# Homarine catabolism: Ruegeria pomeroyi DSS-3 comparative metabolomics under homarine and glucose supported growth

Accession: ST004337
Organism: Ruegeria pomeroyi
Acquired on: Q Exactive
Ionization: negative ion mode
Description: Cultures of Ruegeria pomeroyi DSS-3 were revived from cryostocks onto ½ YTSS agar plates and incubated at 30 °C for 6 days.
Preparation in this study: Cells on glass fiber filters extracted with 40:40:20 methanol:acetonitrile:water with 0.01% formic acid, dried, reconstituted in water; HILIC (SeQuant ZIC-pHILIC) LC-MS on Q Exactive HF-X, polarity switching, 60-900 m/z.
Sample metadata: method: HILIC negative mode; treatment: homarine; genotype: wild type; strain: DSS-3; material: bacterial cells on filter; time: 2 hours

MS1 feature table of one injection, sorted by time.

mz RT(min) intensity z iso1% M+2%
164.057 24.80 1.1e5 - - -
71.024 24.80 1.1e5 - - -
63.961 24.80 8.5e4 - - -
70.029 24.80 8.0e4 - - -
129.018 24.80 7.5e4 - - -
158.056 24.80 7.2e4 - - -
79.016 24.80 7.2e4 - - -
124.014 24.82 3.8e5 - - -
151.062 24.82 2.7e5 - - -
153.041 24.82 1.8e5 - - -
93.045 24.82 1.8e5 - - -
128.045 24.82 1.7e5 - - -
126.038 24.82 1.7e5 - - -
124.003 24.82 1.7e5 - - -
106.016 24.82 1.5e5 - - -
96.044 24.82 1.5e5 - - -
118.004 24.82 1.1e5 - - -
237.063 24.82 1.1e5 - - -
112.027 24.82 1.1e5 - - -
161.082 24.82 9.5e4 - - -
143.035 24.82 8.5e4 - - -
107.060 24.82 7.7e4 - - -
117.018 24.83 2.2e5 - - -
175.025 24.83 8.0e4 - - -
161.054 24.83 7.0e4 - - -
123.008 24.83 6.7e4 - - -
61.001 24.85 3.1e5 - - -
92.032 24.85 2.2e5 - - -
105.018 24.85 1.1e5 - - -
176.082 24.85 6.8e4 - - -
172.970 24.87 8.4e4 - - -
103.029 24.87 7.7e4 - - -
178.073 24.88 1.0e5 - - -
87.019 24.90 4.2e5 - - -
180.041 24.90 3.8e5 - - -
71.013 24.90 2.7e5 - - -
75.019 24.90 1.4e5 - - -
179.045 24.90 1.2e5 - - -
174.041 24.90 1.2e5 - - -
151.033 24.90 7.3e4 - - -
